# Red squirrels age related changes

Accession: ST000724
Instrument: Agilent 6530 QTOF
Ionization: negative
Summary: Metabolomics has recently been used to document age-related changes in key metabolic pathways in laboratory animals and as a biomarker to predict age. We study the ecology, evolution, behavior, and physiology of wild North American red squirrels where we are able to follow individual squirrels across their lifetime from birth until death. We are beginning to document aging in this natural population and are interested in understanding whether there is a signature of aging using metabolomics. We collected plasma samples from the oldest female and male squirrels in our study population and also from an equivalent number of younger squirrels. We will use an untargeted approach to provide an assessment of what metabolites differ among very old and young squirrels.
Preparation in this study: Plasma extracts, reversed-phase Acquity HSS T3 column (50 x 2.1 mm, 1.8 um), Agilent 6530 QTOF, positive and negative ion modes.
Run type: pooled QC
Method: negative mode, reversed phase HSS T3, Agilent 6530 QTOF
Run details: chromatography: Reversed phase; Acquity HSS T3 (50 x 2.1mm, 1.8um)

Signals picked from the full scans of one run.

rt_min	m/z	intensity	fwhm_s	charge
25.22	794.566	2.9e3	5	1
25.22	842.591	1.8e3	6	1
25.22	415.226	1.4e3	14	-
25.23	870.582	2.2e3	5	1
25.23	922.579	2.2e3	11	1
25.23	826.590	1.5e3	7	-
25.23	960.546	1.4e3	4	-
25.24	764.573	2.1e3	5	1
25.24	948.595	1.9e3	4	1
25.24	845.590	1.5e3	9	-
25.25	792.553	5.6e3	4	1
25.25	966.564	2.9e3	10	1
25.25	134.864	1.8e3	10	-
25.25	788.579	1.6e3	7	1
25.25	889.562	1.6e3	11	-
25.25	171.945	1.6e3	11	-
25.25	756.555	1.4e3	6	1
25.26	844.589	2.4e3	6	-
25.26	812.576	1.4e3	6	1
25.26	960.556	1.3e3	7	1
25.27	890.549	1.2e3	9	-
25.28	768.554	5.2e3	7	-
25.28	700.529	3.9e3	5	1
25.28	802.590	2.6e3	5	-
25.29	886.572	4.4e3	7	1
25.29	174.953	4.3e3	31	-
25.29	231.931	3.1e3	31	-
25.29	714.545	2.9e3	5	1
25.29	808.564	2.6e3	6	1
25.29	859.613	2.6e3	2	-
25.29	730.542	1.8e3	5	1
25.29	828.579	1.4e3	21	-
25.30	85.947	1.9e3	10	-
25.30	914.566	1.6e3	4	-
25.30	992.577	1.4e3	7	-
25.31	173.958	6.5e3	4	-
25.31	102.943	1.7e3	15	-
25.32	864.605	2.5e3	5	1
25.32	348.950	1.5e3	8	-
25.33	804.575	2.8e3	6	1
25.33	864.613	2.5e3	4	1
25.33	883.577	1.5e3	4	1
25.34	862.589	3.7e3	4	-
25.34	362.946	3.0e3	13	-
25.34	882.593	2.4e3	4	-
25.34	180.972	1.4e3	14	-
25.35	153.869	1.6e3	6	-
25.35	688.567	1.4e3	5	1
25.35	155.866	1.4e3	5	-
25.35	487.306	1.3e3	13	-
25.35	794.538	5.1e3	4	1
25.35	207.923	1.3e3	8	-
25.36	842.539	3.8e3	4	1
25.36	840.611	3.0e3	11	1
25.36	936.595	2.1e3	5	1
25.36	698.594	2.0e3	7	1
25.36	860.578	1.5e3	11	-
25.38	892.605	1.5e3	5	1
25.38	381.374	1.4e3	5	1
25.39	780.564	2.5e3	5	1
25.40	675.478	3.1e3	5	1
25.41	926.596	2.5e3	14	-
25.41	992.580	2.4e3	22	1
25.41	115.956	1.9e3	44	-
25.41	889.579	1.2e3	5	1
25.41	685.506	4.5e3	4	1
25.41	859.596	4.3e3	4	-
25.41	147.927	2.5e3	11	-
25.41	715.576	2.5e3	3	-
25.41	914.567	2.3e3	14	1
25.41	986.564	1.4e3	12	1
25.42	848.578	4.5e3	11	1
25.42	871.608	3.8e3	5	-
25.42	509.289	2.2e3	10	-
25.42	762.537	1.5e3	5	1
25.44	870.581	3.7e3	3	-
25.44	702.544	3.1e3	5	1
25.44	159.947	2.4e3	70	-
25.44	103.938	1.5e3	9	-
25.45	636.557	6.5e3	4	1
25.45	756.555	2.5e3	5	1
25.45	834.574	1.4e3	5	-
25.45	171.944	1.4e3	18	-
25.46	948.595	3.5e3	5	1
25.46	626.528	2.1e3	5	1
25.46	838.596	6.5e3	6	1
25.46	661.505	5.5e3	5	1
25.46	860.557	1.4e3	4	-
25.47	847.584	5.1e3	12	-
25.48	651.476	6.4e3	6	1
25.49	942.554	3.3e3	12	-
25.50	925.598	6.1e3	12	-
25.50	859.604	4.0e3	3	-
25.50	850.475	2.1e3	5	1
25.51	818.534	6.3e3	6	1
25.51	612.557	1.9e3	5	1
25.51	943.556	2.0e3	11	-
25.52	780.553	1.8e3	4	1
25.52	860.566	1.8e3	9	-
25.52	325.184	1.5e3	14	-
